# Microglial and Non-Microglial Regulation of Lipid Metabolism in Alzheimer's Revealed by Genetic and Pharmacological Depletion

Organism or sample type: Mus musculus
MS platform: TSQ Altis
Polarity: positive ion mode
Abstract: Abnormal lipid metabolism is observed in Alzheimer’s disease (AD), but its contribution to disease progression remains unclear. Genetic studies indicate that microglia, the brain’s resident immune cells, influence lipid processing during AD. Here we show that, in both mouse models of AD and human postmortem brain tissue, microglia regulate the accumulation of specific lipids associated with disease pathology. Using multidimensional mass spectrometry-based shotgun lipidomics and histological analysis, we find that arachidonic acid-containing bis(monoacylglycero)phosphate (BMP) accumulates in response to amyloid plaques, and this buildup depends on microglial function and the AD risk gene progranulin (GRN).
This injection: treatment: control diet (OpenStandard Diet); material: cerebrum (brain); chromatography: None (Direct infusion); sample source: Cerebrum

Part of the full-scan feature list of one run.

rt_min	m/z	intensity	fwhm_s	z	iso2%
0.20	505.2	6.6e4	5	-	-
0.20	152.0	5.4e4	5	-	-
0.20	535.1	4.5e4	8	-	-
0.20	573.4	3.4e4	5	-	-
0.20	581.4	3.1e4	4	-	-
0.21	301.0	2.8e6	4	-	-
0.21	563.4	7.4e5	4	1	30
0.21	213.1	5.7e5	5	-	-
0.21	283.1	5.4e5	4	1	-
0.21	562.3	4.1e5	4	-	-
0.21	267.1	3.9e5	3	1	21
0.21	309.1	3.8e5	4	-	-
0.21	383.2	3.2e5	6	-	-
0.21	339.1	3.1e5	6	1	-
0.21	184.0	2.4e5	3	-	-
0.21	415.1	2.3e5	5	-	-
0.21	503.2	1.9e5	5	-	-
0.21	502.2	1.8e5	6	-	-
0.21	341.1	1.3e5	4	-	-
0.21	162.0	1.2e5	3	-	-
0.21	564.8	1.0e5	7	-	-
0.21	561.4	1.0e5	6	-	-
0.21	539.3	6.4e4	5	-	-
0.21	300.1	6.3e4	7	-	-
0.21	240.3	5.4e4	5	-	-
0.21	470.2	5.1e4	5	-	-
0.21	450.3	4.5e4	11	-	-
0.21	282.3	4.5e4	5	-	-
0.21	386.5	4.2e4	9	-	-
0.21	578.4	3.6e4	8	-	-
0.21	579.0	3.5e4	18	-	-
0.21	542.6	2.5e4	8	-	-
0.21	431.5	6.8e3	9	-	-
0.23	233.0	4.2e5	4	1	-
0.23	363.2	3.2e5	4	1	-
0.23	199.0	2.8e5	5	-	-
0.23	409.2	2.6e5	4	-	-
0.23	408.2	2.6e5	5	-	-
0.23	287.1	1.7e5	4	-	-
0.23	362.2	1.2e5	5	-	-
0.23	372.1	1.2e5	4	-	-
0.23	230.1	1.1e5	5	-	-
0.23	291.1	1.1e5	5	-	-
0.23	231.0	9.5e4	4	-	-
0.23	232.1	8.3e4	4	-	-
0.23	438.3	8.2e4	4	-	-
0.23	272.1	7.9e4	5	-	-
0.23	439.2	7.4e4	3	1	-
0.23	478.4	7.2e4	6	-	-
0.23	596.2	7.1e4	5	1	-
0.23	506.2	6.3e4	9	-	-
0.23	448.2	5.3e4	5	-	-
0.23	373.1	5.2e4	6	-	-
0.23	582.4	4.4e4	5	-	-
0.23	542.1	4.4e4	5	-	-
0.23	585.5	3.9e4	5	-	-
0.23	584.8	3.8e4	5	-	-
0.23	473.4	3.5e4	4	-	-
0.23	577.6	2.7e4	9	-	-
0.23	461.0	2.1e4	6	-	-
0.23	516.4	1.9e4	5	-	-
0.23	554.6	1.4e4	5	-	-
0.24	405.2	6.8e5	4	-	-
0.24	311.1	6.2e5	4	1	-
0.24	185.1	4.4e5	4	-	-
0.24	255.0	4.4e5	4	1	-
0.24	406.1	3.7e5	4	-	-
0.24	187.0	3.1e5	4	-	-
0.24	547.4	2.8e5	4	-	-
0.24	186.1	2.7e5	4	-	-
0.24	174.0	2.6e5	5	-	-
0.24	407.2	2.2e5	5	-	-
0.24	289.1	2.0e5	4	-	-
0.24	225.0	1.5e5	4	-	-
0.24	441.3	1.4e5	4	-	-
0.24	355.1	1.4e5	4	-	-
0.24	377.2	1.1e5	10	-	-
0.24	397.4	8.8e4	4	-	-
0.24	597.4	7.2e4	5	-	-
0.24	558.3	5.7e4	5	-	-
0.24	598.2	5.4e4	5	-	-
0.24	568.5	4.5e4	4	-	-
0.24	324.1	3.4e4	5	-	-
0.24	583.7	1.1e4	6	-	-
0.26	239.1	1.0e6	4	1	20
0.26	327.1	5.3e5	4	1	-
0.26	173.0	5.3e5	4	-	-
0.26	299.1	5.0e5	4	-	-
0.26	249.1	3.2e5	4	-	-
0.26	265.1	2.7e5	4	-	-
0.26	298.2	2.1e5	4	-	-
0.26	401.3	1.5e5	4	-	-
0.26	348.2	1.4e5	5	-	-
0.26	175.0	1.4e5	5	1	-
0.26	479.2	1.2e5	6	-	-
0.26	250.1	1.1e5	4	-	-
0.26	443.4	9.2e4	6	-	-
0.26	595.3	8.8e4	5	-	-
0.26	480.2	8.1e4	5	-	-
0.26	560.2	7.9e4	6	-	-
0.26	559.2	7.7e4	6	-	-
0.26	532.0	7.7e4	5	1	-
0.26	504.2	7.0e4	10	-	-
0.26	513.6	6.7e4	9	-	-
0.26	194.0	5.7e4	5	-	-
0.26	541.3	5.7e4	3	-	-
0.26	475.2	5.6e4	5	1	-
0.26	444.3	4.8e4	5	-	-
0.26	540.5	4.1e4	6	-	-
0.26	352.2	4.1e4	5	-	-
0.26	292.1	4.0e4	4	-	-
0.26	355.7	3.5e4	8	-	-
0.26	556.4	3.5e4	4	-	-
0.26	515.1	2.5e4	7	-	-
0.26	598.8	2.0e4	8	-	-
0.26	456.3	1.8e4	4	-	-
0.26	485.6	1.5e4	5	-	-
0.26	544.8	1.1e4	5	-	-
0.27	366.1	1.2e6	5	1	5
0.27	369.2	7.7e5	8	-	-
0.27	229.0	6.8e5	6	-	-
0.27	385.1	5.5e5	5	1	15
0.27	227.0	4.7e5	4	1	-
0.27	281.1	3.0e5	5	-	-
0.27	467.2	2.2e5	4	1	21
0.27	343.2	2.2e5	4	-	-
0.27	201.0	1.8e5	4	-	-
0.27	528.3	1.4e5	7	-	-
0.27	530.2	1.1e5	4	-	-
0.27	529.3	9.6e4	5	-	-
0.27	404.2	9.1e4	6	-	-
0.27	432.1	8.8e4	8	-	-
0.27	344.2	8.8e4	4	-	-
0.27	345.1	7.2e4	4	-	-
0.27	493.2	6.1e4	4	-	-
0.27	590.5	5.5e4	5	-	-
0.27	532.4	5.4e4	5	-	-
0.27	437.5	4.8e4	3	-	-
0.27	433.1	4.7e4	4	-	-
0.27	594.4	4.3e4	5	-	-
0.27	244.0	4.2e4	4	-	-
0.27	402.7	4.1e4	6	-	-
0.27	570.7	3.7e4	5	-	-
0.27	494.1	3.7e4	4	-	-
0.27	555.5	2.0e4	4	-	-
0.29	337.1	9.9e5	5	1	-
0.29	165.0	6.7e5	4	1	-
0.29	309.1	3.8e5	4	1	-
0.29	413.2	3.1e5	5	-	-
0.29	396.3	9.9e4	5	-	-
0.29	564.3	9.7e4	5	-	-
0.29	439.1	8.8e4	4	1	-
0.29	395.6	7.8e4	5	-	-
0.29	203.0	7.1e4	6	-	-
0.29	391.1	6.5e4	5	-	-
0.29	565.3	6.4e4	5	-	-
0.29	486.3	6.3e4	4	-	-
0.29	422.2	6.2e4	9	-	-
0.29	164.1	5.6e4	14	-	-
0.29	516.2	4.6e4	6	-	-
0.29	520.1	4.0e4	8	-	-
0.29	216.1	3.0e4	4	-	-
0.29	358.0	2.8e4	6	-	-
0.29	593.4	2.7e4	5	-	-
0.29	320.2	2.6e4	8	-	-
0.29	572.4	2.3e4	7	-	-
0.30	305.1	5.5e6	4	1	5
0.30	302.1	1.6e6	4	-	-
0.30	303.1	9.7e5	4	-	-
0.30	304.2	6.9e5	4	-	-
0.30	273.1	3.2e5	4	1	23
0.30	449.2	3.1e5	5	-	-
0.30	187.1	2.6e5	4	-	-
0.30	544.3	1.1e5	4	-	-
0.30	509.3	1.1e5	4	-	-
0.30	423.2	9.4e4	7	-	-
0.30	226.1	9.3e4	11	-	-
0.30	435.3	8.7e4	4	1	-
0.30	188.0	8.6e4	4	-	-
0.30	270.2	8.4e4	4	-	-
0.30	434.6	8.3e4	5	-	-
0.30	247.1	8.3e4	11	-	-
0.30	448.5	6.9e4	5	-	-
0.30	591.3	5.2e4	5	-	-
0.30	460.2	3.0e4	12	-	-
0.30	190.0	3.0e4	5	-	-
0.30	477.9	2.4e4	5	-	-
0.30	528.7	1.9e4	5	-	-
0.32	353.1	3.2e5	4	1	-
0.32	225.0	2.4e5	4	-	-
0.32	351.2	2.2e5	4	-	-
0.32	414.1	1.8e5	6	-	-
0.32	548.3	1.4e5	5	-	-
0.32	352.0	9.6e4	5	-	-
0.32	295.1	9.0e4	5	-	-
0.32	465.1	6.0e4	6	-	-
0.32	361.1	5.8e4	4	-	-
0.32	550.2	3.5e4	5	-	-
0.32	362.1	3.3e4	4	-	-
0.32	294.1	3.1e4	8	-	-
